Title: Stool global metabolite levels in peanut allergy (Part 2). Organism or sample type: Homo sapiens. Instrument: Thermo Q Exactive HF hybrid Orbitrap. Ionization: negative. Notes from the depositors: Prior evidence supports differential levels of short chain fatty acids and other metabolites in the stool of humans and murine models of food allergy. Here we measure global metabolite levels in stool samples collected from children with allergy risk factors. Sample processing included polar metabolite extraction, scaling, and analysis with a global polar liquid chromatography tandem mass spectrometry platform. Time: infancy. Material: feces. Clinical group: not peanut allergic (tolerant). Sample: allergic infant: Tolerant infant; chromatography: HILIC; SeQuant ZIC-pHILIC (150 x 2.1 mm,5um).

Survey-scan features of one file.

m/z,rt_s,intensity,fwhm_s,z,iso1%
176.0380,487,5.6e4,5,-,-
273.0731,487,4.9e4,8,-,-
243.0620,487,4.7e4,15,-,-
291.0826,487,4.7e4,16,-,-
181.0866,489,1.4e5,15,-,-
175.0243,489,1.1e5,15,-,-
229.1077,489,8.1e4,29,-,-
263.0800,489,8.0e4,10,-,-
121.0571,489,6.8e4,8,-,-
316.0900,489,6.7e4,9,-,-
275.0884,489,5.8e4,8,-,-
143.0343,489,5.3e4,19,-,-
243.1346,489,5.1e4,11,-,-
115.0392,489,5.0e4,12,-,-
117.0185,489,4.8e4,11,-,-
96.9765,489,4.7e4,5,-,-
147.0656,489,4.3e4,21,-,-
255.1240,489,4.1e4,11,-,-
231.0403,489,4.1e4,15,-,-
288.1088,491,3.3e5,15,1,13
176.0017,491,3.2e5,11,-,-
128.0613,491,3.1e5,7,-,-
98.0237,491,1.5e5,19,-,-
231.0505,491,1.3e5,13,-,-
146.0778,491,1.1e5,14,-,-
339.0927,491,1.1e5,17,-,-
266.0781,491,1.1e5,11,-,-
139.0222,491,7.7e4,9,-,-
127.0394,491,6.3e4,13,-,-
120.5511,491,5.8e4,15,-,-
282.0731,491,5.4e4,7,-,-
157.0614,491,4.7e4,13,-,-
266.0633,491,4.7e4,8,-,-
121.0447,492,2.2e5,16,-,-
243.1235,492,1.5e5,13,-,-
94.0286,492,1.1e5,13,-,-
230.1031,492,1.1e5,20,-,-
71.0127,492,1.0e5,17,-,-
90.9703,492,8.0e4,10,-,-
177.0399,492,6.9e4,12,-,-
